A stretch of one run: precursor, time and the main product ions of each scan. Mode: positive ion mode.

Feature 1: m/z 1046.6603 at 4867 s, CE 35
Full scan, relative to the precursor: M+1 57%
379.1559 808
685.7023 312
723.7150 999
746.2122 787
755.0718 677
780.4940 348
908.3226 561
918.1355 595
947.7427 276
1001.1226 703
1029.1335 382

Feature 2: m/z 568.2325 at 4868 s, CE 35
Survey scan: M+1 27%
332.1929 73
333.2172 97
376.2334 116
406.0622 999
550.3132 46

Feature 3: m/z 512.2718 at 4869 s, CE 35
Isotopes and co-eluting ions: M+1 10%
180.0758 111
240.9862 208
255.2066 93
303.7037 293
424.3804 249
431.1601 76
454.0221 832
465.7650 94
467.1947 337
470.9933 111
493.4254 145
494.4964 999
495.1781 272
502.9450 172

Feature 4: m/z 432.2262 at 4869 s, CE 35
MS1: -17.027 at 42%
166.0381 214
166.8893 117
179.1689 120
224.9960 121
303.2074 167
311.3811 857
341.8671 181
347.0353 198
358.1578 132
372.1597 244
386.2010 418
387.3055 359
414.0830 999
415.3109 478

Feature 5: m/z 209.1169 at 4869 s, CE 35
167.9647 379
177.0308 77
180.9898 108
194.0344 999

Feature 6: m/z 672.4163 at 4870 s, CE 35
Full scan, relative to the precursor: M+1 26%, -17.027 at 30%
293.1465 188
313.2473 289
327.1976 143
330.9999 999
358.2892 148
414.3532 228
475.7399 253
492.7237 378
629.0917 109
636.4073 274
653.3737 137
654.2407 125
654.9716 148
655.5987 107

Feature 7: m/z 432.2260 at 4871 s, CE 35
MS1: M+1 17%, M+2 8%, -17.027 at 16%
166.9832 30
308.1564 35
311.3040 267
312.3835 999
313.3618 59
346.0948 30
356.7814 35
414.3311 204
415.1438 101

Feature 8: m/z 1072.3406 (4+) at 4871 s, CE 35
409.2476 206
508.3462 155
817.8616 143
843.1721 311
844.3877 150
908.5972 493
909.5305 295
1210.4745 189
1234.4905 543
1235.2563 220
1235.9086 212
1259.5437 674
1292.5090 999
1321.9421 146

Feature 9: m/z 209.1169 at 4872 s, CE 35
168.0290 364
177.0265 69
181.0116 125
194.0399 999

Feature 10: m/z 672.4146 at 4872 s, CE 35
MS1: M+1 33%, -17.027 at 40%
313.2804 350
331.1660 999
475.3221 93
487.4600 88
489.9142 81
491.8585 284
492.7313 324
587.1483 82
591.1550 80
609.4202 117
637.2242 234
640.1964 82
654.3746 422
655.2407 97

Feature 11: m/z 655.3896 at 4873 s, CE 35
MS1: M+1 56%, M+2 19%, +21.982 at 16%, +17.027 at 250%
272.1045 173
311.2510 179
395.4341 209
409.1681 189
483.3456 133
491.1440 198
553.5320 204
563.7267 163
589.8867 194
595.4125 193
597.8686 223
606.4802 181
611.3156 145
636.8783 999

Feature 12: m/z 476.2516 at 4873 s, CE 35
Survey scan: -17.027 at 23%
255.1852 49
271.1381 331
272.0793 999
277.1217 78
278.8903 78
351.1107 84
352.9999 41
420.1307 31
439.6690 92
440.3913 31
458.4593 254
459.3250 256
467.4460 63

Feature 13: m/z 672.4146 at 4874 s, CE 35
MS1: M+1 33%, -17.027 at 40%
253.0760 272
332.1464 533
411.2610 479
465.2657 377
499.4187 241
531.4118 351
555.5129 389
587.2392 227
613.1935 275
616.5099 385
627.1986 593
630.5058 250
655.3585 999
656.3123 532

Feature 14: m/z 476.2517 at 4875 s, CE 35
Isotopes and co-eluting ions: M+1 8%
233.1581 51
271.0696 609
272.2307 999
284.0892 76
297.0615 62
369.0424 200
416.6871 69
417.3289 92
431.1465 134
441.4270 51
457.8872 430
458.8795 345
459.8829 149
461.2741 60

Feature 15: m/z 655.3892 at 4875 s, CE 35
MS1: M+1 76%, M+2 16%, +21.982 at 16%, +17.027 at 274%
267.1428 197
327.1102 118
330.0483 223
378.7118 220
381.3268 183
409.2425 139
443.2435 187
451.2617 117
521.1891 214
525.4860 290
619.2780 116
624.3889 116
636.3611 529
637.4443 999

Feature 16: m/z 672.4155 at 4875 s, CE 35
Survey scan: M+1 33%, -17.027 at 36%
332.1222 999
337.3250 246
427.2465 235
511.4813 258
569.2297 320
581.5179 664
611.7216 295
613.2249 319
614.7413 371
625.2906 372
629.1663 713
637.2221 764
655.6083 661
656.2600 293

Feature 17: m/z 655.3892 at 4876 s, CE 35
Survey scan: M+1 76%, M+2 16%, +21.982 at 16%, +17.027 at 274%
304.2855 86
335.2985 163
398.1676 31
427.4953 36
497.6888 50
515.3691 999
524.1955 34
558.6490 31
613.2798 63
637.9544 85
638.6116 581

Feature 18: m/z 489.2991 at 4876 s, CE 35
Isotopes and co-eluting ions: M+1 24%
177.2275 172
289.9861 131
295.1677 228
348.2495 101
357.3234 132
361.8271 144
369.2152 122
389.2431 131
415.1631 487
433.1114 118
443.2911 118
468.9251 114
471.3220 999
480.5370 268

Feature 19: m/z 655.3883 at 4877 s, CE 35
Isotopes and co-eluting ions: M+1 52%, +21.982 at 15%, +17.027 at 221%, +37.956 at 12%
237.0464 68
304.3497 142
335.1957 219
429.2333 59
514.7996 62
515.4537 999
558.4489 34
613.4623 96
638.3982 736

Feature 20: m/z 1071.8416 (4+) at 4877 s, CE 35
409.2970 198
778.6854 117
786.6234 145
842.9908 101
843.7551 105
844.4226 170
908.5118 999
909.4148 168
1234.6583 908
1235.8104 457
1236.7549 86
1259.7448 296
1292.7095 792
1322.2362 183

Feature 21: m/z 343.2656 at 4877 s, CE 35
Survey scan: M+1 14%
307.3075 68
325.1952 999

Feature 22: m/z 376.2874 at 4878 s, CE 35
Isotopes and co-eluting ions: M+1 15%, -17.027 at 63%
148.0435 133
251.1747 297
255.2273 253
260.1811 162
274.1920 283
281.3371 395
320.0159 697
327.0187 586
333.3454 566
341.1467 394
348.0328 273
358.2204 999
359.1782 694
362.2748 222

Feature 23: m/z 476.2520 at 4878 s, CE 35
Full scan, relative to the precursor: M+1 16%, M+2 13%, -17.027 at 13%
272.0955 190
273.2211 145
305.3238 267
345.0208 145
351.9809 230
369.3267 513
370.0019 120
371.1924 112
386.2969 145
403.4386 152
434.3133 211
441.4994 149
459.4573 999
460.2851 195

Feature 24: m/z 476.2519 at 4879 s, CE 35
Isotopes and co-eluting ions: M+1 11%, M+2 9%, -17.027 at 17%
271.2429 121
309.2222 97
329.2659 78
345.3700 159
346.9802 140
351.0134 128
369.1484 90
369.7746 256
389.0215 145
403.3728 199
417.6650 81
444.9150 89
459.4564 999
460.3108 119

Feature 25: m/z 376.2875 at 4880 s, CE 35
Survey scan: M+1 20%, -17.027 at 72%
163.9300 331
255.8365 272
277.2248 332
290.8780 355
313.3674 251
327.2437 683
330.0327 360
333.1824 554
340.1558 567
341.3756 817
352.8973 700
353.7108 290
358.3250 999
362.3448 264

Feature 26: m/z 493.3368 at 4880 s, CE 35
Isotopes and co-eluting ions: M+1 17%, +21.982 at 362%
271.2538 294
281.2282 120
369.2666 184
405.0296 102
419.3650 132
420.3753 158
430.0293 94
431.3542 189
433.3982 132
435.0396 227
457.1086 243
475.3724 999
478.0238 115
484.1385 271

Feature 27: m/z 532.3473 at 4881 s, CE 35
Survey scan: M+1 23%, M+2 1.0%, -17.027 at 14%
182.7817 86
240.9399 94
297.1516 94
353.2081 999
411.1415 140
430.8532 90
447.3865 86
454.7167 77
461.3560 69
479.2977 69
497.2709 982
514.0843 519
514.8255 230
515.4257 100

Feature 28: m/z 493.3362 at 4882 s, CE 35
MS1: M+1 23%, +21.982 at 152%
242.1608 107
299.3545 126
321.2648 178
335.2621 301
338.2889 278
343.3596 158
401.2112 241
419.3718 174
431.6640 146
433.2623 178
435.2502 134
456.7882 257
462.4806 108
475.4101 999

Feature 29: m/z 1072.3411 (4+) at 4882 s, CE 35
764.0334 104
778.7417 102
842.9973 230
845.4650 143
908.4482 487
909.1915 535
909.9427 157
1108.0072 106
1192.1605 106
1234.8750 999
1235.8326 317
1259.8916 181
1292.8665 763
1301.1641 167

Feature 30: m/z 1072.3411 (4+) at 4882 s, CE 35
409.3289 268
508.3478 164
779.1268 125
845.4572 155
908.6687 243
909.4609 999
964.6080 185
1234.6348 357
1235.2482 753
1236.0107 247
1240.6196 142
1260.1366 443
1292.9147 992
1293.6465 178

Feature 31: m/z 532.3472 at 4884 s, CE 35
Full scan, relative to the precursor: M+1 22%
295.0353 136
316.9567 199
352.2850 125
353.3547 999
356.9467 137
367.1782 182
398.8199 139
406.1498 113
472.4833 141
486.3825 173
487.3803 412
497.2903 892
513.8340 550
514.8352 505

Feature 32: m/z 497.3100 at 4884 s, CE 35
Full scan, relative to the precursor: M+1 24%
185.0715 125
243.2478 103
259.0630 100
261.2952 289
327.3735 116
333.2886 97
335.2699 999
351.1484 135
369.3981 228
387.2344 189
405.2541 106
443.2152 362
461.3755 321
479.2467 502

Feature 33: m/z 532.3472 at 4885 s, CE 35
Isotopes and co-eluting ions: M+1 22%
198.1131 317
212.9974 227
287.0920 264
312.9962 211
403.2449 534
415.2266 189
435.3546 439
459.2579 219
473.6866 433
487.2253 219
497.3220 825
498.3356 833
515.3458 999
516.4482 234

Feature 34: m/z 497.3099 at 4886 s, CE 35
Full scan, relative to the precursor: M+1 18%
171.0745 70
221.0899 65
243.2791 97
261.2699 194
309.3073 66
335.2581 999
351.2008 116
369.2941 155
377.2230 111
405.1043 59
415.3645 60
443.3384 312
461.2411 208
479.3625 424

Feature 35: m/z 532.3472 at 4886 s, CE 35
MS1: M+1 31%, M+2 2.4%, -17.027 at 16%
198.1286 53
232.8508 48
261.7577 46
263.0694 54
335.3276 999
336.3627 260
354.4046 183
415.1206 49
443.0965 45
445.4292 51
487.5299 68
498.5303 68
515.1588 221
515.9912 157

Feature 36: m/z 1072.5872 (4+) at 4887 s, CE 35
409.3821 296
508.2958 233
779.4434 124
843.1115 129
844.3268 367
852.2843 157
908.5792 498
909.5168 498
1169.4579 173
1230.3655 135
1234.9011 931
1235.6603 260
1259.8395 330
1292.6770 999

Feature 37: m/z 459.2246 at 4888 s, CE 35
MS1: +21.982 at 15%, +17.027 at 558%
255.2237 530
269.1684 555
271.2424 430
282.2051 683
287.1877 380
305.1046 694
309.0392 596
311.1419 442
317.0448 406
326.9951 391
329.3438 493
369.2190 594
440.8694 999
449.9487 379

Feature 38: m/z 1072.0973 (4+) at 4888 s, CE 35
409.1586 159
508.2651 179
843.5111 110
844.4026 438
845.1969 143
908.3245 221
909.4301 942
1030.8655 119
1234.8873 932
1235.8708 506
1236.7104 290
1237.6923 142
1260.5101 257
1293.1473 999

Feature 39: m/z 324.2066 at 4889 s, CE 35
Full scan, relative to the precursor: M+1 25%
268.1708 999

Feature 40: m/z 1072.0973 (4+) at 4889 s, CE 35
409.3143 346
786.1722 336
842.9481 384
844.4698 270
908.7543 556
964.7637 321
1225.3638 266
1234.6655 999
1235.5900 271
1236.1931 484
1259.3063 250
1292.4974 602
1300.2146 393
1321.2751 337

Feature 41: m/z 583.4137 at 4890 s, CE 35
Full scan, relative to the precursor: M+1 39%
221.1736 203
222.1610 93
287.1548 51
345.2130 47
377.4094 50
385.4402 89
425.3318 70
426.2979 78
477.3900 60
478.3624 57
491.4316 603
492.3940 999
565.3768 193
566.4245 191

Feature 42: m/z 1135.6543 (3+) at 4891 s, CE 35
958.7864 259
985.5027 216
994.9296 217
1050.8007 246
1051.4219 327
1190.5707 225
1209.3574 290
1282.7349 999
1283.4786 776
1364.9683 567
1441.1771 251
1458.5339 658
1459.3969 374
1485.9924 271

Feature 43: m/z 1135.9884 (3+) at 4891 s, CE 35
923.1887 555
994.1741 380
994.9615 398
1038.0881 705
1051.0525 296
1181.3319 330
1209.2017 890
1210.1670 532
1282.8367 554
1283.8405 659
1407.7760 335
1442.2764 283
1458.7351 999
1488.6561 365

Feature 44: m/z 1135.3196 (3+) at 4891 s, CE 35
338.3799 152
487.1432 202
825.4695 220
972.2054 317
994.1689 539
1038.6615 188
1042.6115 132
1106.9563 170
1116.4813 135
1209.3481 716
1283.2244 546
1302.4269 258
1440.7461 184
1458.8370 999

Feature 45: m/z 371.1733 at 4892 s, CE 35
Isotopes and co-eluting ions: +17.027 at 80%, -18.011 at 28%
133.0370 120
177.0808 77
223.1245 63
283.2335 69
296.7430 138
325.2906 72
335.3146 164
339.1891 102
342.1962 59
343.3304 60
352.2334 353
353.2925 999
354.9542 108
362.7457 67

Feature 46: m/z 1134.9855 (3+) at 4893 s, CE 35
487.3042 144
657.1145 331
731.5289 144
821.3208 150
994.0803 426
1026.5911 279
1209.6816 209
1283.0322 999
1284.2009 203
1364.0768 161
1365.0846 156
1408.4923 348
1441.0540 271
1458.4841 429

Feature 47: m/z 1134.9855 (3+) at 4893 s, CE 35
958.5494 252
973.6934 338
994.2700 201
995.0421 257
1038.4827 294
1050.7588 892
1209.4249 218
1210.0817 397
1283.1707 999
1284.0400 265
1304.2910 304
1440.8199 214
1458.3195 262
1459.3196 419

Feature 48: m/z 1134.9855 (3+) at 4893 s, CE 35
825.4147 382
972.2401 726
985.0952 274
993.7986 278
1042.0804 271
1050.6135 999
1117.4695 306
1209.5558 580
1302.5630 331
1364.0068 414
1458.3016 902
1486.2709 319
1486.9718 246
1532.3569 383

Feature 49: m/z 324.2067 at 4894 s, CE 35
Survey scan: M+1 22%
268.1654 999

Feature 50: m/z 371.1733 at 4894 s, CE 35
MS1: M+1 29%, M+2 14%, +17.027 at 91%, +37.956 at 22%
187.2254 60
215.9396 60
221.1006 61
227.2805 141
237.0737 69
253.0461 80
255.1838 73
265.0461 95
280.9327 78
311.1505 94
325.2161 204
338.9641 146
353.3817 999
355.0224 70

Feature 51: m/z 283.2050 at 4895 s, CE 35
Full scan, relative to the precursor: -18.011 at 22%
109.0616 55
135.0415 66
145.1640 69
173.0688 69
191.1526 120
209.1539 80
223.1323 129
225.1719 175
237.0727 174
239.2373 97
241.2820 95
247.2371 128
255.2755 70
265.1237 999

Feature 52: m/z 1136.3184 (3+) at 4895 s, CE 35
822.1150 191
826.5619 164
959.3003 133
973.3976 260
993.9828 143
994.7578 227
1038.8649 180
1050.9437 500
1283.1448 791
1284.2712 425
1365.0035 450
1441.0414 467
1459.0497 999
1559.3604 131

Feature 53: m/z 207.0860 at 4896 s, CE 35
69.0040 74
88.9509 191
111.0214 140
128.9280 400
133.0501 509
144.9811 297
146.8428 257
149.0468 61
150.9887 881
176.0857 130
177.1169 109
179.0054 140
188.9627 999
192.0830 75

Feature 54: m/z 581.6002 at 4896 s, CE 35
377.3854 176
393.2189 83
397.4536 85
423.2640 120
476.7217 84
489.3021 942
490.6669 98
507.2422 217
521.2236 207
525.3168 96
535.3223 146
545.2484 138
563.3369 999
564.2268 129

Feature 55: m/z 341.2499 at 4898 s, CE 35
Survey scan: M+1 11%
135.0712 34
149.0277 30
305.1758 32
323.1957 999

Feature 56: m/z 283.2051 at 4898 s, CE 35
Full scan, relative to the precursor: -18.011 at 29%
135.0528 118
149.0611 99
173.0453 132
182.9430 71
191.1036 81
209.1474 152
223.1739 122
225.1763 164
227.0870 72
237.0917 219
241.1788 86
255.1731 110
265.2366 999
274.3229 90

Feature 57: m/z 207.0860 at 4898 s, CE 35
68.9773 85
88.9241 204
110.9851 76
128.9259 388
133.0044 473
144.9341 378
146.8669 255
149.1071 56
150.9684 895
176.0371 69
176.9940 107
179.0761 121
188.9980 999
192.1251 55

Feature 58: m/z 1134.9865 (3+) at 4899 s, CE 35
994.6530 490
1050.8479 486
1051.6669 519
1123.9840 517
1209.3911 615
1282.8533 988
1304.0991 480
1305.2229 432
1364.9071 928
1408.0768 585
1440.8727 999
1458.6659 747
1459.7714 695
1460.6449 531

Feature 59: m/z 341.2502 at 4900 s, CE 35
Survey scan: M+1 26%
135.0120 32
149.0757 32
323.2447 999

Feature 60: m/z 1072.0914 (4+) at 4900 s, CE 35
405.5188 125
409.2841 171
843.1348 203
844.1719 472
844.8866 128
908.5292 346
909.2061 161
1234.7021 999
1235.9207 159
1259.2987 190
1292.5677 202
1321.4425 401
1574.7184 129
1890.2689 109

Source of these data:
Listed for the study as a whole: Petroselinum crispum, blank sample
MS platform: LTQ-FT (Thermo Fisher Scientific)
Run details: cultivar: Paramount; treatment: greenhouse grown, 34S labeled; organism: Petroselinum crispum; tissue: shoot
Title: LC-MS analysis of parsley
